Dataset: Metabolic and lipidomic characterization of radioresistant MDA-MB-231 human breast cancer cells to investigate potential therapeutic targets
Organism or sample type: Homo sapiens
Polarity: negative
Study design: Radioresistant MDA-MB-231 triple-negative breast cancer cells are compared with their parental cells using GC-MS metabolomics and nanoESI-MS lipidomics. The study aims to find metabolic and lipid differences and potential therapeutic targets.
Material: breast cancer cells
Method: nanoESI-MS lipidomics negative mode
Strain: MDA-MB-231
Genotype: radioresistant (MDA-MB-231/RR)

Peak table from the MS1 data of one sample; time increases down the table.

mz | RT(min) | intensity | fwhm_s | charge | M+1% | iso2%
551.1 | 1.26 | 4.1e3 | 7 | - | - | -
534.3 | 1.26 | 4.1e3 | 1 | - | - | -
835.6 | 1.26 | 3.9e3 | 9 | 1 | 85 | -
631.1 | 1.26 | 3.9e3 | 4 | - | - | -
579.6 | 1.26 | 2.7e3 | 4 | - | - | -
774.7 | 1.26 | 2.7e3 | 1 | - | - | -
832.2 | 1.26 | 2.6e3 | 5 | - | - | -
666.2 | 1.26 | 2.4e3 | 4 | - | - | -
598.0 | 1.26 | 3.9e3 | 8 | - | - | -
615.2 | 1.26 | 3.8e3 | 4 | - | - | -
886.5 | 1.26 | 5.4e3 | 6 | - | - | -
595.1 | 1.26 | 4.9e3 | 6 | - | - | -
783.6 | 1.26 | 3.1e3 | 1 | - | - | -
615.2 | 1.26 | 3.0e3 | 7 | - | - | -
832.8 | 1.26 | 3.0e3 | 4 | - | - | -
1041.1 | 1.26 | 2.8e3 | 6 | - | - | -
556.1 | 1.26 | 2.7e3 | 9 | - | - | -
745.5 | 1.26 | 2.6e3 | 5 | - | - | -
775.5 | 1.26 | 4.0e3 | 4 | - | - | -
806.0 | 1.26 | 3.9e3 | 2 | - | - | -
632.5 | 1.26 | 3.3e3 | 8 | - | - | -
534.2 | 1.27 | 4.9e3 | 6 | - | - | -
550.4 | 1.27 | 4.1e3 | 3 | - | - | -
775.6 | 1.27 | 3.1e3 | 2 | - | - | -
635.1 | 1.27 | 2.8e3 | 3 | - | - | -
608.4 | 1.27 | 6.3e3 | 6 | - | - | -
509.1 | 1.27 | 5.9e3 | 3 | 1 | 46 | -
583.5 | 1.27 | 5.6e3 | 2 | - | - | -
809.5 | 1.27 | 3.9e3 | 14 | - | - | -
599.8 | 1.27 | 3.7e3 | 4 | - | - | -
581.1 | 1.27 | 3.7e3 | 21 | - | - | -
567.6 | 1.27 | 3.2e3 | 6 | - | - | -
568.5 | 1.27 | 3.2e3 | 1 | - | - | -
774.5 | 1.27 | 3.1e3 | 8 | - | - | -
792.4 | 1.27 | 2.5e3 | 6 | 1 | 74 | -
628.2 | 1.27 | 2.4e3 | 5 | - | - | -
580.3 | 1.27 | 4.5e3 | 6 | - | - | -
888.6 | 1.27 | 3.3e3 | 7 | 1 | 55 | -
721.7 | 1.27 | 3.1e3 | 1 | - | - | -
834.2 | 1.27 | 3.0e3 | 9 | - | - | -
604.4 | 1.27 | 2.4e3 | 7 | - | - | -
1066.5 | 1.27 | 3.2e3 | 6 | - | - | -
818.1 | 1.27 | 4.0e3 | 2 | - | - | -
1042.7 | 1.27 | 3.0e3 | 3 | - | - | -
807.8 | 1.28 | 6.8e3 | 18 | - | - | -
560.4 | 1.28 | 5.0e3 | 8 | - | - | -
748.5 | 1.28 | 4.9e3 | 5 | - | - | -
632.7 | 1.28 | 4.0e3 | 11 | - | - | -
750.6 | 1.28 | 3.8e3 | 6 | - | - | -
579.0 | 1.28 | 3.7e3 | 6 | - | - | -
766.5 | 1.28 | 2.9e3 | 8 | - | - | -
635.6 | 1.28 | 2.6e3 | 4 | - | - | -
1088.9 | 1.28 | 2.5e3 | 4 | - | - | -
578.7 | 1.28 | 2.9e3 | 1 | - | - | -
575.7 | 1.28 | 2.9e3 | 1 | - | - | -
506.9 | 1.28 | 2.9e3 | 13 | - | - | -
583.7 | 1.28 | 6.5e3 | 2 | - | - | -
592.1 | 1.28 | 6.0e3 | 9 | 1 | 62 | -
557.0 | 1.28 | 5.5e3 | 4 | - | - | -
539.6 | 1.28 | 5.4e3 | 2 | - | - | -
557.2 | 1.28 | 4.9e3 | 4 | - | - | -
568.0 | 1.28 | 4.4e3 | 2 | - | - | -
540.0 | 1.28 | 3.6e3 | 6 | 1 | 35 | -
635.9 | 1.28 | 2.7e3 | 8 | - | - | -
593.6 | 1.28 | 4.6e3 | 2 | - | - | -
552.2 | 1.28 | 4.3e3 | 6 | - | - | -
773.5 | 1.28 | 3.7e3 | 1 | 1 | 70 | -
588.0 | 1.28 | 5.6e3 | 6 | - | - | -
588.9 | 1.28 | 4.8e3 | 2 | - | - | -
616.3 | 1.28 | 4.7e3 | 2 | - | - | -
776.6 | 1.28 | 3.3e3 | 8 | - | - | -
773.5 | 1.28 | 2.6e3 | 8 | - | - | -
1062.2 | 1.28 | 2.5e3 | 4 | - | - | -
818.4 | 1.29 | 4.7e3 | 8 | 1 | 77 | -
835.5 | 1.29 | 4.1e3 | 6 | - | - | -
577.5 | 1.29 | 3.9e3 | 2 | - | - | -
639.8 | 1.29 | 3.0e3 | 8 | - | - | -
623.9 | 1.29 | 2.9e3 | 5 | - | - | -
612.8 | 1.29 | 4.2e3 | 2 | - | - | -
592.5 | 1.29 | 3.6e3 | 2 | - | - | -
1040.4 | 1.29 | 3.5e3 | 8 | - | - | -
604.9 | 1.29 | 2.9e3 | 9 | - | - | -
626.2 | 1.29 | 2.7e3 | 7 | - | - | -
606.9 | 1.29 | 6.6e3 | 9 | - | - | -
576.1 | 1.29 | 4.3e3 | 11 | - | - | -
580.1 | 1.29 | 4.1e3 | 13 | - | - | -
719.6 | 1.29 | 3.1e3 | 4 | 1 | 73 | -
510.0 | 1.29 | 2.7e3 | 4 | - | - | -
611.9 | 1.30 | 6.3e3 | 9 | - | - | -
590.3 | 1.30 | 4.6e3 | 2 | - | - | -
614.0 | 1.30 | 4.4e3 | 14 | - | - | -
721.5 | 1.30 | 3.9e3 | 7 | - | - | -
540.0 | 1.30 | 3.6e3 | 8 | 1 | 37 | -
810.2 | 1.30 | 3.5e3 | 10 | - | - | -
582.3 | 1.30 | 6.5e3 | 7 | - | - | -
612.4 | 1.30 | 5.7e3 | 2 | - | - | -
597.9 | 1.30 | 3.0e3 | 7 | - | - | -
634.2 | 1.30 | 2.9e3 | 7 | - | - | -
1064.3 | 1.30 | 2.7e3 | 3 | - | - | -
511.1 | 1.30 | 5.7e3 | 3 | - | - | -
